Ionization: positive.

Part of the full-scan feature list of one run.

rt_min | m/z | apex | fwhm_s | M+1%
4.76 | 117.956 | 9.7e0 | 4 | -
4.77 | 112.949 | 1.6e1 | 4 | -
4.78 | 344.255 | 1.3e1 | 5 | -
4.79 | 128.950 | 5.3e1 | 29 | -
4.79 | 100.504 | 1.4e1 | 8 | -
4.79 | 578.138 | 1.2e1 | 2 | -
4.79 | 186.954 | 3.9e1 | 8 | -
4.81 | 130.967 | 5.9e1 | 7 | -
4.81 | 577.141 | 3.1e1 | 7 | -
4.82 | 207.066 | 3.3e1 | 4 | -
4.82 | 156.963 | 1.0e1 | 4 | -
4.83 | 207.062 | 3.6e1 | 4 | -
4.83 | 169.973 | 1.3e1 | 4 | -
4.84 | 855.129 | 5.0e1 | 4 | -
4.84 | 758.007 | 2.2e1 | 3 | -
4.84 | 110.019 | 1.0e1 | 4 | -
4.85 | 374.991 | 3.5e1 | 3 | -
4.85 | 795.114 | 5.5e1 | 3 | -
4.85 | 428.065 | 2.6e1 | 4 | -
4.85 | 797.124 | 2.0e1 | 5 | -
4.86 | 823.194 | 5.9e1 | 3 | -
4.86 | 833.179 | 2.6e1 | 3 | -
4.86 | 914.130 | 1.6e1 | 4 | -
4.87 | 1594.310 | 5.9e1 | 3 | -
4.87 | 1595.291 | 4.7e1 | 4 | -
4.87 | 797.650 | 3.9e1 | 3 | -
4.87 | 813.154 | 2.9e1 | 4 | -
4.87 | 783.157 | 2.4e1 | 4 | -
4.87 | 828.137 | 2.0e1 | 4 | -
4.87 | 398.057 | 1.6e1 | 4 | -
4.87 | 143.953 | 1.1e1 | 7 | -
4.87 | 1598.348 | 1.1e1 | 4 | -
4.88 | 827.119 | 3.9e1 | 5 | -
4.88 | 648.066 | 3.7e1 | 4 | -
4.88 | 870.131 | 1.7e1 | 4 | -
4.89 | 169.977 | 1.3e1 | 3 | -
4.89 | 479.101 | 1.0e1 | 5 | -
4.90 | 413.056 | 3.9e1 | 4 | -
4.90 | 787.184 | 1.3e1 | 4 | -
4.90 | 110.015 | 1.1e1 | 4 | -
4.90 | 385.124 | 4.1e1 | 3 | -
4.90 | 156.966 | 1.1e1 | 4 | -
4.91 | 509.118 | 5.1e1 | 3 | -
4.95 | 186.953 | 4.8e1 | 25 | -
4.96 | 595.155 | 3.3e1 | 11 | -
4.96 | 577.149 | 3.3e1 | 7 | -
4.96 | 145.925 | 1.2e1 | 6 | -
4.96 | 567.162 | 3.8e1 | 3 | -
4.96 | 115.958 | 1.1e1 | 3 | -
4.97 | 158.001 | 1.5e1 | 14 | -
4.99 | 111.017 | 4.5e1 | 23 | -
4.99 | 672.194 | 3.2e1 | 4 | -
4.99 | 182.186 | 3.0e1 | 4 | -
4.99 | 624.260 | 1.9e1 | 3 | -
5.00 | 128.951 | 5.2e1 | 5 | -
5.01 | 111.984 | 2.1e1 | 6 | -
5.01 | 100.507 | 1.5e1 | 10 | -
5.01 | 141.957 | 4.2e1 | 35 | -
5.01 | 510.218 | 3.5e1 | 3 | -
5.01 | 189.087 | 2.1e1 | 4 | -
5.01 | 110.017 | 1.6e1 | 7 | -
5.03 | 111.979 | 2.2e1 | 6 | -
5.03 | 701.158 | 1.5e1 | 4 | -
5.04 | 545.189 | 1.6e1 | 4 | -
5.05 | 569.299 | 4.4e1 | 4 | -
5.05 | 596.256 | 2.1e1 | 5 | -
5.09 | 113.963 | 6.2e1 | 35 | -
5.09 | 347.068 | 5.4e1 | 3 | -
5.11 | 378.234 | 1.2e1 | 4 | -
5.12 | 447.175 | 6.6e1 | 3 | -
5.12 | 112.014 | 2.2e1 | 6 | -
5.13 | 594.260 | 3.0e1 | 7 | -
5.14 | 787.190 | 3.5e1 | 3 | 46
5.14 | 569.187 | 1.5e1 | 3 | -
5.15 | 393.203 | 2.0e1 | 4 | -
5.16 | 115.962 | 1.6e1 | 17 | -
5.18 | 159.962 | 1.1e1 | 8 | -
5.18 | 588.313 | 3.1e1 | 3 | -
5.18 | 799.143 | 3.0e1 | 5 | -
5.20 | 503.186 | 2.6e1 | 4 | -
5.20 | 111.980 | 2.0e1 | 6 | -
5.22 | 157.996 | 1.5e1 | 10 | -
5.23 | 100.506 | 1.3e1 | 4 | -
5.23 | 263.971 | 3.3e1 | 4 | -
5.23 | 105.032 | 2.7e1 | 3 | -
5.23 | 241.887 | 1.0e1 | 4 | -
5.24 | 123.042 | 1.7e1 | 4 | -
5.27 | 149.032 | 3.3e1 | 3 | -
5.27 | 891.166 | 2.0e1 | 3 | -
5.28 | 875.165 | 1.0e1 | 3 | -
5.29 | 741.196 | 1.6e1 | 4 | -
5.29 | 186.958 | 3.4e1 | 5 | -
5.29 | 495.638 | 2.9e1 | 3 | -
5.29 | 590.071 | 2.8e1 | 5 | -
5.29 | 112.013 | 2.0e1 | 3 | -
5.29 | 158.001 | 1.6e1 | 5 | -
5.29 | 629.082 | 1.0e1 | 3 | -
5.30 | 1007.236 | 3.8e1 | 4 | -
5.30 | 1530.280 | 3.1e1 | 3 | -
5.30 | 546.031 | 1.8e1 | 4 | -
